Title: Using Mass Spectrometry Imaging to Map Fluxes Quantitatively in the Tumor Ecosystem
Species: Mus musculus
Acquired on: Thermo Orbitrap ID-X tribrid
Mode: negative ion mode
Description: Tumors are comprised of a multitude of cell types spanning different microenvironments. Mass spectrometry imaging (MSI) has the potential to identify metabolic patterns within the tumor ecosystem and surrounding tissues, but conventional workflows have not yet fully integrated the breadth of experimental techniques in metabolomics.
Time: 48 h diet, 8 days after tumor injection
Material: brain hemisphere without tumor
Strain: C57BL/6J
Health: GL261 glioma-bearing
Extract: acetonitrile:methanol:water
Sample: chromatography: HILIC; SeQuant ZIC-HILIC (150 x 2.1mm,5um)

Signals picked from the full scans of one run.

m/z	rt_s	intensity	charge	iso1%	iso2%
546.938	226	2.0e3	-	-	-
96.977	228	2.3e4	-	-	-
152.995	228	2.2e4	-	-	-
237.125	228	1.0e4	-	-	-
294.993	228	2.4e3	-	-	-
717.020	228	2.3e3	3	101	-
105.044	228	2.1e3	-	-	-
278.928	228	1.5e3	-	-	-
717.692	230	1.8e4	3	135	-
145.014	230	9.9e3	-	-	-
117.929	230	7.7e3	-	-	-
707.678	230	7.5e3	3	116	-
227.202	230	3.7e3	-	-	-
383.047	230	3.3e3	-	-	-
253.217	230	3.2e3	-	-	-
255.229	230	3.0e3	-	-	-
115.040	230	2.6e3	-	-	-
76.962	230	1.4e3	-	-	-
182.049	230	1.3e3	-	-	-
202.079	230	1.3e3	-	-	-
253.094	230	1.3e3	-	-	-
112.985	232	2.6e4	-	-	-
91.021	232	1.6e4	-	-	-
157.123	232	8.3e3	-	-	-
155.002	232	7.2e3	-	-	-
345.023	232	5.9e3	-	-	-
136.891	232	3.5e3	-	-	-
78.743	232	3.1e3	-	-	-
149.046	232	3.1e3	-	-	-
78.706	232	2.5e3	-	-	-
326.961	232	1.7e3	-	-	-
185.082	232	1.5e3	-	-	-
833.725	232	1.3e3	-	-	-
137.027	232	1.2e3	-	-	-
78.743	234	5.1e3	-	-	-
78.706	234	4.3e3	-	-	-
624.788	234	3.9e3	2	83	-
78.781	234	3.0e3	-	-	-
631.795	234	2.7e3	2	102	-
632.046	234	2.4e3	-	-	-
78.780	234	2.2e3	-	-	-
108.020	236	9.7e3	-	-	-
342.567	236	7.8e3	2	27	-
625.039	236	4.9e3	-	-	-
135.894	236	4.0e3	-	-	-
121.041	236	3.1e3	-	-	-
153.999	236	1.7e3	-	-	-
699.339	236	1.4e3	-	-	-
821.578	236	1.4e3	-	-	-
256.086	236	1.4e3	-	-	-
136.891	238	1.9e4	-	-	-
123.902	238	1.8e4	-	-	-
152.029	238	9.1e3	1	11	-
96.970	238	8.3e3	-	-	-
686.140	238	5.7e3	1	33	-
152.023	238	2.3e3	-	-	-
202.108	238	2.1e3	-	-	-
114.020	238	1.4e3	-	-	-
105.019	239	1.4e4	-	-	-
708.013	239	5.6e3	-	-	-
116.072	239	3.0e3	-	-	-
143.108	239	3.0e3	-	-	-
214.022	239	2.6e3	-	-	-
179.056	239	2.1e3	-	-	-
68.996	239	1.7e3	-	-	-
834.524	239	1.5e3	-	-	-
160.098	239	1.4e3	-	-	-
132.868	241	8.1e3	-	-	-
125.900	241	8.0e3	-	-	-
178.072	241	6.9e3	-	-	-
132.900	241	6.0e3	-	-	-
350.109	241	5.3e3	1	20	-
135.031	243	1.6e4	-	-	-
130.086	243	1.5e4	-	-	-
152.029	243	6.8e3	-	-	-
173.057	243	5.3e3	-	-	-
83.014	243	3.4e3	-	-	-
92.928	243	3.3e3	-	-	-
228.988	243	3.0e3	-	-	-
187.003	243	2.1e3	-	-	-
713.679	243	1.3e3	-	-	-
718.364	245	4.5e3	-	-	-
116.934	245	3.1e3	-	-	-
506.168	245	2.6e3	-	-	-
508.164	245	1.8e3	-	-	-
135.030	247	2.5e4	-	-	-
173.009	247	2.2e4	-	-	-
289.055	247	4.0e3	-	-	-
506.164	247	4.0e3	-	-	-
158.119	247	3.2e3	-	-	-
127.897	247	3.2e3	-	-	-
124.040	247	1.9e3	-	-	-
90.010	247	1.5e3	-	-	-
134.074	247	1.4e3	-	-	-
157.051	247	1.4e3	-	-	-
144.002	247	1.3e3	-	-	-
135.895	249	2.1e4	1	4	31
535.155	249	1.8e4	1	14	-
535.151	249	1.2e4	1	19	-
228.990	249	1.1e4	-	-	-
325.032	249	8.8e3	-	-	-
125.900	249	8.5e3	-	-	-
230.103	249	8.3e3	-	-	-
125.899	249	6.0e3	-	-	-
242.044	249	5.8e3	-	-	-
121.029	249	5.0e3	-	-	-
267.087	249	4.9e3	-	-	-
621.291	249	3.3e3	2	105	-
121.051	249	2.7e3	-	-	-
625.042	249	2.4e3	-	-	-
162.982	249	2.3e3	-	-	-
129.056	249	2.1e3	-	-	-
828.728	249	1.9e3	1	67	-
237.088	249	1.7e3	-	-	-
94.991	249	1.7e3	-	-	-
441.088	249	1.6e3	-	-	-
177.040	249	1.6e3	-	-	-
723.024	249	1.4e3	-	-	-
138.890	249	1.4e3	-	-	-
226.991	251	2.1e4	-	-	-
98.967	251	1.2e4	-	-	-
92.928	251	8.9e3	-	-	-
614.533	251	6.6e3	2	45	-
614.539	251	6.5e3	2	46	-
134.892	251	5.5e3	-	-	-
94.925	251	5.4e3	-	-	-
397.079	251	5.3e3	-	-	-
167.837	251	4.8e3	-	-	-
187.097	251	4.7e3	-	-	-
178.051	251	4.1e3	-	-	-
819.387	251	3.9e3	-	-	-
330.069	251	3.7e3	-	-	-
245.007	251	3.4e3	-	-	-
189.004	251	3.0e3	-	-	-
87.003	251	2.9e3	-	-	-
93.009	251	2.8e3	-	-	-
449.026	251	2.8e3	-	-	-
327.029	251	2.6e3	-	-	-
131.035	251	2.3e3	-	-	-
237.025	251	2.3e3	-	-	-
593.112	251	2.3e3	-	-	-
839.204	251	2.3e3	-	-	-
522.740	251	1.9e3	-	-	-
448.028	251	1.8e3	-	-	-
632.548	251	1.7e3	-	-	-
288.778	251	1.5e3	-	-	-
130.957	251	1.3e3	-	-	-
123.902	252	2.6e4	-	-	-
149.045	252	1.5e4	-	-	-
71.014	252	1.0e4	-	-	-
134.865	252	1.0e4	-	-	-
132.900	252	9.3e3	-	-	-
119.035	252	9.0e3	-	-	-
87.009	252	8.3e3	-	-	-
132.030	252	7.4e3	-	-	-
227.003	252	6.3e3	-	-	-
140.986	252	5.9e3	-	-	-
75.009	252	5.6e3	-	-	-
136.863	252	5.3e3	-	-	-
286.912	252	5.3e3	-	-	-
124.988	252	4.9e3	-	-	-
267.062	252	4.7e3	-	-	-
621.547	252	4.3e3	-	-	-
209.934	252	3.5e3	-	-	-
174.060	252	3.0e3	-	-	-
399.077	252	2.8e3	-	-	-
96.009	252	2.6e3	-	-	-
227.009	252	2.6e3	-	-	-
288.909	252	2.5e3	-	-	-
819.709	252	2.2e3	-	-	-
449.023	252	2.2e3	-	-	-
153.868	252	2.2e3	-	-	-
820.379	252	1.8e3	-	-	-
94.001	252	1.6e3	-	-	-
127.051	252	1.6e3	-	-	-
146.025	252	1.5e3	-	-	-
74.962	252	1.5e3	-	-	-
311.912	252	1.4e3	-	-	-
598.152	252	1.2e3	-	-	-
132.868	254	2.1e4	-	-	-
210.932	254	1.3e4	-	-	-
614.285	254	8.3e3	2	89	-
134.866	254	7.7e3	-	-	-
196.065	254	5.7e3	-	-	-
169.834	254	2.7e3	-	-	-
171.832	254	1.5e3	-	-	-
228.088	254	1.4e3	-	-	-
327.057	256	2.0e4	1	9	-
119.035	256	1.8e4	-	-	-
92.928	256	1.5e4	-	-	-
98.967	256	1.3e4	-	-	-
83.025	256	1.0e4	-	-	-
246.057	256	9.5e3	-	-	-
96.969	256	6.7e3	-	-	-
316.981	256	6.6e3	-	-	-
227.997	256	5.7e3	-	-	-
208.983	256	5.7e3	-	-	-
312.909	256	5.4e3	-	-	-
819.722	256	5.3e3	3	74	-
239.004	256	5.3e3	-	-	-
226.009	256	3.9e3	-	-	-
142.997	256	3.5e3	-	-	-
191.016	256	3.4e3	-	-	-
248.054	256	3.4e3	-	-	-
314.906	256	2.3e3	-	-	-
136.894	256	2.1e3	-	-	-
238.007	256	2.1e3	-	-	-
411.097	256	1.8e3	-	-	-
315.985	256	1.8e3	-	-	-
197.808	258	1.0e4	-	-	-
187.061	258	9.2e3	-	-	-
195.811	258	7.3e3	-	-	-
114.936	258	4.9e3	-	-	-
199.805	258	4.5e3	-	-	-
163.025	258	2.6e3	-	-	-
115.004	258	1.5e3	-	-	-
330.919	258	1.5e3	-	-	-
112.987	260	2.0e4	-	-	-
179.056	260	1.6e4	-	-	-
163.061	260	8.5e3	-	-	-
181.029	260	6.4e3	-	-	-
621.296	260	3.1e3	1	41	-
143.071	260	2.6e3	-	-	-
171.139	260	2.6e3	-	-	-
199.038	260	2.2e3	-	-	-
372.972	260	1.8e3	-	-	-
625.037	260	1.3e3	-	-	-
190.036	262	1.2e4	-	-	-
708.351	262	9.4e3	-	-	-
99.008	262	6.6e3	-	-	-
165.040	262	3.5e3	-	-	-
212.024	262	3.1e3	-	-	-
255.229	262	2.6e3	-	-	-
354.960	262	2.1e3	-	-	-
234.922	262	1.7e3	-	-	-
205.083	262	1.5e3	-	-	-
148.043	264	2.0e4	-	-	-
112.988	264	1.5e4	-	-	-
71.014	264	1.5e4	-	-	-
102.020	264	8.2e3	-	-	-
156.946	264	3.8e3	-	-	-
87.004	264	3.5e3	-	-	-
155.947	264	3.4e3	-	-	-
305.081	264	2.4e3	-	-	-
194.991	264	2.2e3	-	-	-
546.934	264	1.6e3	-	-	-
189.040	264	1.6e3	-	-	-
86.025	264	1.4e3	-	-	-
194.940	265	6.3e3	-	-	-
173.495	265	5.2e3	-	-	-
83.014	265	4.8e3	-	-	-
98.025	265	4.7e3	-	-	-
615.042	265	2.8e3	-	-	-
93.973	265	2.0e3	-	-	-
136.040	265	1.9e3	-	-	-
209.067	265	1.9e3	-	-	-
88.004	265	1.5e3	-	-	-
223.028	265	1.4e3	-	-	-
96.977	267	2.2e4	-	-	-
123.902	267	2.1e4	-	-	-
99.926	267	8.2e3	-	-	-
365.036	267	5.8e3	-	-	-
708.678	267	4.4e3	-	-	-
168.050	267	3.4e3	-	-	-
132.929	267	2.9e3	-	-	-
614.790	267	2.8e3	-	-	-
361.007	267	2.6e3	-	-	-
211.039	267	2.6e3	-	-	-
328.964	267	2.4e3	-	-	-
371.083	267	2.2e3	-	-	-
386.114	267	1.8e3	-	-	-
236.005	269	1.2e4	-	-	-
134.047	269	1.0e4	-	-	-
383.047	269	9.0e3	-	-	-
130.931	269	7.2e3	-	-	-
604.287	269	6.9e3	-	-	-
78.967	269	5.9e3	-	-	-
401.057	269	5.6e3	-	-	-
322.009	269	4.7e3	-	-	-
170.997	269	4.1e3	-	-	-
372.970	269	3.7e3	-	-	-
253.032	269	3.3e3	-	-	-
805.374	269	3.1e3	3	133	-
340.071	269	3.0e3	-	-	-
150.039	269	2.7e3	-	-	-
283.030	269	2.3e3	-	-	-
116.035	269	2.3e3	-	-	-
610.790	269	2.1e3	2	114	-
450.948	269	1.7e3	-	-	-
321.046	269	1.6e3	-	-	-
78.919	269	1.6e3	-	-	-
468.958	269	1.5e3	-	-	-
815.061	269	1.4e3	-	-	-
622.048	269	1.4e3	-	-	-
129.092	269	1.3e3	-	-	-
371.974	269	1.3e3	-	-	-
92.022	271	7.2e3	-	-	-
93.019	271	4.1e3	-	-	-
156.946	271	4.1e3	-	-	-
611.042	271	2.6e3	-	-	-
175.061	271	2.1e3	-	-	-
294.179	271	2.1e3	-	-	-
129.056	271	2.1e3	-	-	-
100.040	271	1.8e3	-	-	-
546.938	271	1.7e3	-	-	-
174.947	271	1.4e3	-	-	-
207.051	271	1.3e3	-	-	-
252.066	273	9.5e3	-	-	-
604.035	273	9.3e3	2	47	-
222.098	273	9.2e3	-	-	-
173.496	273	5.0e3	-	-	-
805.383	273	3.8e3	3	108	-
475.843	273	2.2e3	-	-	-
350.861	273	1.7e3	-	-	-
283.079	273	1.6e3	-	-	-
165.040	275	6.9e3	-	-	-
116.927	275	5.4e3	-	-	-
390.982	275	2.5e3	-	-	-
284.974	275	1.4e3	-	-	-
96.977	277	2.5e4	-	-	-
152.996	277	8.0e3	-	-	-
603.784	277	6.1e3	2	78	-
100.986	277	5.0e3	-	-	-
117.929	277	4.4e3	-	-	-
76.971	277	3.5e3	-	-	-
101.061	277	3.2e3	-	-	-
121.041	277	3.1e3	-	-	-
116.035	277	2.1e3	-	-	-
125.001	277	2.1e3	-	-	-
192.911	277	1.9e3	-	-	-
80.917	277	1.7e3	-	-	-
133.014	277	1.6e3	-	-	-
116.072	277	1.5e3	-	-	-
450.950	277	1.4e3	-	-	-
277.931	277	1.4e3	-	-	-
518.849	277	1.3e3	-	-	-
238.050	277	1.3e3	-	-	-
287.052	279	2.2e4	1	10	-
77.970	279	1.1e4	-	-	-
157.123	279	7.7e3	-	-	-
111.020	279	6.3e3	-	-	-
173.957	279	6.2e3	-	-	-
185.012	279	5.1e3	-	-	-
90.028	279	5.1e3	-	-	-
225.065	279	4.5e3	-	-	-
105.936	279	4.5e3	-	-	-
116.050	279	4.2e3	-	-	-
110.036	279	4.0e3	-	-	-
264.060	279	3.6e3	-	-	-
189.077	279	2.6e3	-	-	-
109.041	279	2.2e3	-	-	-
80.975	279	2.2e3	-	-	-
187.098	279	1.9e3	-	-	-
142.066	279	1.5e3	-	-	-
243.062	281	2.1e4	1	9	-
147.028	281	5.7e3	-	-	-
242.075	281	5.4e3	-	-	-
173.495	281	5.2e3	-	-	-
153.031	281	2.5e3	-	-	-
377.047	281	2.1e3	-	-	-
242.073	281	1.7e3	-	-	-
196.903	281	1.2e3	-	-	-
135.028	283	2.3e4	1	16	9
327.057	283	2.0e4	1	11	-
316.981	283	1.1e4	-	-	-
136.033	283	7.5e3	-	-	-
99.926	283	7.5e3	-	-	-
75.009	283	5.6e3	-	-	-
132.929	283	3.5e3	-	-	-
283.069	283	3.2e3	-	-	-
254.010	283	3.0e3	-	-	-
394.958	283	2.7e3	-	-	-
167.035	283	2.5e3	-	-	-
205.072	283	2.3e3	-	-	-
157.012	283	1.2e3	-	-	-
216.088	285	1.0e4	-	-	-
308.995	285	1.0e4	-	-	-
239.004	285	8.8e3	-	-	-
334.992	285	4.4e3	-	-	-
156.946	285	3.9e3	-	-	-
163.025	285	3.3e3	-	-	-
315.985	285	2.7e3	-	-	-
386.972	285	2.7e3	-	-	-
376.118	285	2.5e3	-	-	-
148.033	285	2.2e3	-	-	-
238.007	285	2.0e3	-	-	-
124.048	285	1.8e3	-	-	-
96.977	287	2.3e4	-	-	-
272.883	287	7.7e3	-	-	-
174.956	287	6.5e3	-	-	-
270.812	287	6.3e3	-	-	-
414.876	287	5.1e3	-	-	-
455.097	287	5.1e3	-	-	-
190.051	287	2.9e3	-	-	-
75.962	287	2.8e3	-	-	-
442.962	287	2.4e3	-	-	-
275.935	287	2.3e3	-	-	-
293.891	287	2.0e3	-	-	-
227.045	287	1.9e3	-	-	-
473.847	287	1.9e3	-	-	-
